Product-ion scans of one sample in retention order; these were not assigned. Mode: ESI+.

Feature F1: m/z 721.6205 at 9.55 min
59.0630 21
295.2266 4
369.3509 29
411.3436 5
439.3760 53
467.4067 26
495.4381 14
523.4677 16
551.4994 17
663.5682 6
685.5457 37
708.6223 17
712.6394 78
721.6197 100

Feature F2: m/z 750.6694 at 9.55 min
88.1132 22
369.3501 9
439.3764 15
467.4041 7
495.4355 6
523.4677 6
551.4959 6
663.5687 3
685.5471 13
708.6242 6
712.6396 28
721.4708 4
721.6176 54
750.6679 100

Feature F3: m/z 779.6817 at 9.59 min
59.0627 6
413.2634 4
439.3773 13
465.3920 27
467.4048 7
493.4229 9
521.4514 7
523.4709 6
549.4866 14
551.5018 5
577.5191 12
738.6566 75
743.6100 100
744.6191 5
779.6782 20

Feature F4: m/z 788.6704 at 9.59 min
184.0727 34
439.3752 6
465.3929 9
467.4067 8
491.4099 3
493.4254 6
515.4095 4
521.4518 5
549.4857 9
575.4999 5
577.5181 8
738.6552 32
743.6110 49
744.6136 4
779.6747 13
784.5812 81
788.6694 100

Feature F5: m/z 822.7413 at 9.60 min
102.1272 5
184.0728 20
465.3919 8
467.4025 6
489.3915 6
491.4069 7
493.4210 6
515.4058 7
523.4697 6
549.4869 21
551.5008 12
573.4860 5
575.4993 11
577.5145 55
601.5148 6
738.6577 29
743.6077 39
744.6245 6
749.5002 5
779.6801 13
784.5784 68
788.6118 100
788.6686 88
805.6793 5
808.5755 75
808.6400 15
808.7107 72
822.7338 29

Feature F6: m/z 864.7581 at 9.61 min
184.0730 2
519.4354 2
543.4364 5
549.4844 4
551.5003 11
563.4651 2
565.4777 24
575.4987 2
577.5142 27
591.4939 34
597.4821 2
619.5257 2
623.4968 2
625.5113 2
738.6522 4
743.6138 6
779.6723 2
784.5792 9
788.6146 15
788.6695 14
808.5777 16
808.7068 10
822.6523 27
822.7275 10
847.6827 3
847.7338 6
864.7554 100

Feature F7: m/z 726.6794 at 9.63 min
149.0222 9
155.1405 5
167.0309 7
383.3258 53
391.2843 13
436.3366 12
439.3761 7
453.3922 29
467.4030 27
478.3847 100
481.4252 30
495.4389 7
509.4553 11
523.4704 15
537.4813 14
551.5067 4

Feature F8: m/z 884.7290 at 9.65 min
184.0731 4
519.4395 4
543.4362 4
545.4514 7
573.4849 13
575.5028 19
599.4991 7
601.5149 5
758.5619 10
761.5784 4
769.6296 12
813.6819 6
823.6766 7
834.7271 10
840.7010 56
845.6595 100
848.6713 20
848.7484 12
867.6993 5
884.7307 69

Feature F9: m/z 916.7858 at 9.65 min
545.4535 5
569.4529 4
573.4859 5
575.5006 14
577.5162 19
579.5275 7
591.4940 23
595.4692 6
597.4842 6
601.5156 5
603.5294 15
615.4951 5
617.5107 40
619.5269 5
621.4852 4
840.6998 15
845.6561 23
848.6681 5
867.6979 4
873.7498 11
881.7524 14
884.7243 28
890.7709 87
899.7549 13
916.7804 100

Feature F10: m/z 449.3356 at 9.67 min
59.0624 9
149.0231 100
167.0332 11
279.1575 6
391.2829 14

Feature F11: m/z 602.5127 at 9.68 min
88.1123 24
143.0166 50
149.0224 100
161.0237 4
161.0343 5
167.0328 28
191.0709 34
209.0782 31
279.1575 30
329.2141 31
363.1657 19
391.2590 4
391.2838 91
449.3397 18
492.4005 78
515.4142 48
532.4164 15
532.4342 5

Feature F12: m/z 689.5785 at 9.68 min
143.0155 21
149.0225 90
149.1337 6
161.0237 6
167.0299 42
181.0482 4
191.0720 12
209.0779 23
279.1425 8
279.1594 20
303.2269 11
307.1100 20
321.2422 16
329.2120 52
329.2306 12
369.3477 40
391.2825 100
423.2282 12
449.3336 18
492.4001 86
515.4136 85
532.3716 10
532.4058 14
532.4438 19
602.3187 11
602.5135 71
689.5781 32

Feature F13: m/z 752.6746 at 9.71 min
88.1124 4
135.1167 2
145.0975 3
157.0985 3
165.0934 6
199.1490 2
209.1275 2
350.2951 3
375.2976 3
429.2389 3
429.3682 12
444.3736 7
453.3937 15
465.3896 3
467.4058 6
479.4070 17
481.4240 7
493.4227 13
495.4332 3
507.4371 7
509.4479 3
535.4647 3
536.4343 22
549.5068 2
563.4993 13
577.5167 9
679.5677 3
752.6691 100

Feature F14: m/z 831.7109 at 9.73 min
59.0628 11
184.0722 5
264.2682 5
530.5253 5
790.6808 7
795.6414 100
810.7620 32
828.5452 4
828.6989 44
828.7681 12
831.7104 82

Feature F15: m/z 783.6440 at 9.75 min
59.0612 5
184.0716 31
185.0753 3
481.4199 2
552.5276 5
783.6370 100

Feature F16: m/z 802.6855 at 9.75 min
184.0728 29
185.0747 4
264.2667 8
520.5062 8
783.5718 51
783.6411 100
784.7536 16
802.6822 61

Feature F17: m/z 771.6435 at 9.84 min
467.4065 15
493.4228 22
495.4380 6
521.4539 11
523.4691 3
549.4844 10
577.5154 16
766.6868 17
771.6430 100

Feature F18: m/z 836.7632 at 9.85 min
88.1136 30
184.0727 5
493.4247 3
495.4373 4
507.4348 3
519.4383 4
521.4525 4
523.4683 4
547.4698 7
549.4847 8
551.4981 11
575.4991 7
577.5135 21
605.5522 4
792.6979 19
804.6996 30
810.5945 31
810.6553 11
810.7422 11
824.6733 70
824.7674 4
836.7587 100

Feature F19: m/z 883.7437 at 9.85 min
59.0629 12
184.0720 5
523.4681 5
547.4678 6
549.4864 11
551.4985 16
575.4993 4
577.5143 30
605.5458 7
792.7058 11
804.6997 23
810.5960 23
810.6663 4
810.7527 7
824.6724 54
836.6080 9
836.6802 29
836.7575 100
883.7384 79

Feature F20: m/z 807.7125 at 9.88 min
59.0627 94
280.1916 5
369.3493 17
551.3257 11
663.4611 7
807.7071 100

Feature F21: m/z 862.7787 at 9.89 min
88.1135 25
533.4564 2
535.4687 2
549.4840 3
551.4991 5
573.4865 1
575.5004 15
577.5117 8
603.5305 4
807.5637 2
807.7092 4
830.7143 21
830.7760 2
833.7251 33
845.7153 2
850.6871 26
850.7728 4
862.7727 100

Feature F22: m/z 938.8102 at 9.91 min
88.1134 8
627.5322 5
899.7027 36
909.7554 6
923.7046 100
923.7770 54
938.8029 63

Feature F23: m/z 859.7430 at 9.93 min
59.0636 16
559.4672 24
561.4849 23
597.4824 19
599.4991 11
823.6732 36
839.6536 6
839.7069 12
856.7323 100
859.7433 100

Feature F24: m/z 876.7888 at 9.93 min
102.1289 10
559.4691 9
561.4819 8
597.4814 8
823.6704 17
839.7097 8
856.7308 47
859.7410 91
861.6876 100
876.7921 23

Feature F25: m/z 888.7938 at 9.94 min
88.1141 21
559.4702 1
561.4810 2
575.5019 7
577.5168 15
589.4806 1
597.4855 1
599.5025 1
601.5163 7
603.5309 3
823.6714 4
839.7010 1
856.7352 11
859.7441 19
861.6918 23
871.7301 4
876.7037 21
876.7850 7
888.7918 100

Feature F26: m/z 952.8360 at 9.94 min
102.1285 4
575.4984 6
577.5172 17
601.5107 8
626.5153 4
856.7351 6
859.7485 6
861.6916 7
871.7338 4
876.7017 12
888.7054 5
888.7883 76
905.7499 5
922.7731 92
935.7755 100
952.8226 17

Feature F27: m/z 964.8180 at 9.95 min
88.1138 21
575.5036 5
577.5148 13
601.5080 5
856.7404 5
859.7441 9
861.6998 9
876.6854 6
876.7089 4
888.7845 77
922.7726 84
935.6838 4
935.7717 100
952.7257 25
952.8216 25
964.8237 82

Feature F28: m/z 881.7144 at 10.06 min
197.0792 8
535.4682 9
559.4672 8
561.4843 50
563.5005 6
573.4841 13
587.4980 8
599.4973 25
806.7146 4
832.7278 43
841.7216 10
858.7467 100
864.6890 5
881.7180 26

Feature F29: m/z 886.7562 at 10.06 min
59.0625 13
197.0779 4
535.4755 6
559.4642 4
561.4825 24
563.4976 3
573.4861 8
575.5021 5
587.4931 7
588.4998 4
599.5007 17
601.5171 4
806.7195 4
832.7280 34
841.7253 9
846.6765 4
858.7486 78
864.6847 7
869.7079 7
881.7217 31
886.7646 100

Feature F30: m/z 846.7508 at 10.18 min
263.2359 11
313.2720 4
547.4655 87
549.4810 100
551.0133 4
551.5024 8
573.4809 89
575.4963 88
577.5115 6
601.5123 88
603.5272 6
811.7111 9
825.6857 7
829.7198 45
844.0344 9
846.7435 79

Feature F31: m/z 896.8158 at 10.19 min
203.1786 5
269.2251 7
287.2357 11
313.2723 8
337.2723 8
573.4836 5
575.4975 100
577.5130 5
597.4836 26
599.4979 64
601.5141 26
623.4988 42
625.5147 5
861.7377 9
879.7355 59
893.8871 5

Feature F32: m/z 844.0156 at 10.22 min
509.4537 37
521.4525 4
523.4671 17
535.4689 36
537.4838 21
549.4843 35
563.4991 31
577.5175 6
782.5701 6
782.7188 13
808.7349 100

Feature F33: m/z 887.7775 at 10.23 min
573.4821 17
575.4979 100
577.5123 8
599.4977 63
601.5128 13
855.7324 8
887.7734 13

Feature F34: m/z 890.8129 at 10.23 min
88.1138 21
573.4842 8
575.4990 78
577.5145 10
579.5296 18
599.4984 45
601.5146 8
855.7322 4
873.7469 4
887.7712 36
890.8063 100

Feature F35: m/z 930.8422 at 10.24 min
102.1291 16
605.5460 13
890.8021 14
916.8233 100
930.8397 42

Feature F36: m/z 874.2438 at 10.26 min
573.4843 11
574.4880 29
575.4975 72
576.5009 100
577.5067 49
578.5181 21
579.5220 7
599.4995 41
600.5017 99
601.5069 39
602.5178 11
603.5223 4
856.7406 36
857.7440 30

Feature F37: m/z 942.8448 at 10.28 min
88.1135 18
575.4980 7
577.5130 2
601.5142 4
623.4961 2
625.5135 3
649.5129 3
905.7480 3
922.7772 15
942.8393 100

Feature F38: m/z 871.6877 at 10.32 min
524.4700 4
535.4669 11
537.4818 43
547.4666 5
549.4822 10
550.4862 6
551.4989 5
561.4829 46
563.4982 10
573.4830 8
575.4969 69
577.5139 13
589.5120 7
598.4852 7
599.4980 20
784.5732 4
834.7452 100
854.7220 6
855.7356 9

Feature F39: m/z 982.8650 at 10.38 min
102.1279 11
903.7345 18
910.7776 8
927.7219 13
927.8040 100
982.8679 42

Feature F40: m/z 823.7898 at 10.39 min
523.4692 55
524.4729 57
549.4841 99
550.4874 100
551.4996 25
552.5043 34
577.5156 41
578.5191 61

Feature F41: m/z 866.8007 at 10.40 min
88.1137 7
523.4687 7
524.4720 12
549.4849 13
550.4880 27
551.4941 4
552.5042 7
563.4995 5
564.5022 8
566.5136 5
577.5147 8
578.5197 17
590.5159 5
823.7525 15
863.7724 100
866.8069 24

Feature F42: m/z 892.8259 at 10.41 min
88.1137 16
587.5010 14
589.5153 32
591.5296 6
599.4995 17
601.5138 10
613.5143 4
868.8399 9
869.7522 12
886.7786 100
892.8218 61

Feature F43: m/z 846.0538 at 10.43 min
184.0740 4
523.4691 15
537.4852 100
551.5008 40
565.5179 13
810.5955 11
810.7502 94

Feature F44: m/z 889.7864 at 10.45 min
575.4988 96
577.5142 93
601.5143 100
603.5251 10
889.7920 32

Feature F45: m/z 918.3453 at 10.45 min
612.8828 30
613.8873 98
614.8958 32
918.3440 100

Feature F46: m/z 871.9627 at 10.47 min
133.1029 4
551.4976 4
575.4961 75
601.5159 100
784.5876 10

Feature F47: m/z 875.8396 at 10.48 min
263.2356 7
552.5022 5
574.4865 8
575.4964 75
576.4996 89
577.5114 65
578.5147 84
580.5312 5
601.5117 78
602.5156 100
603.5324 9
604.5300 18
840.7443 8
858.7538 43
872.9771 8

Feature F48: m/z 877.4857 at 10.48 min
575.4984 24
576.5023 59
577.5092 82
578.5153 100
579.5216 47
580.5250 29
601.5148 21
602.5182 62
603.5232 62
604.5266 52
860.7625 13

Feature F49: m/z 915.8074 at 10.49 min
59.0628 6
610.8687 14
611.8762 77
612.8823 63
613.8866 22
879.7343 100
915.8065 75

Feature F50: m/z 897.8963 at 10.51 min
537.4847 51
549.4858 11
551.5013 17
563.5004 76
565.5151 7
577.5145 43
591.5319 6
836.7651 100

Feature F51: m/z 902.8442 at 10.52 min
577.5110 10
578.5182 5
579.5207 6
599.4978 12
600.5022 10
601.5116 58
602.5178 45
603.5241 100
604.5341 33
605.5378 42
627.5286 10
628.5331 8
629.5378 12
885.7740 29

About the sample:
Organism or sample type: Homo sapiens
Sample: material: plasma
Study: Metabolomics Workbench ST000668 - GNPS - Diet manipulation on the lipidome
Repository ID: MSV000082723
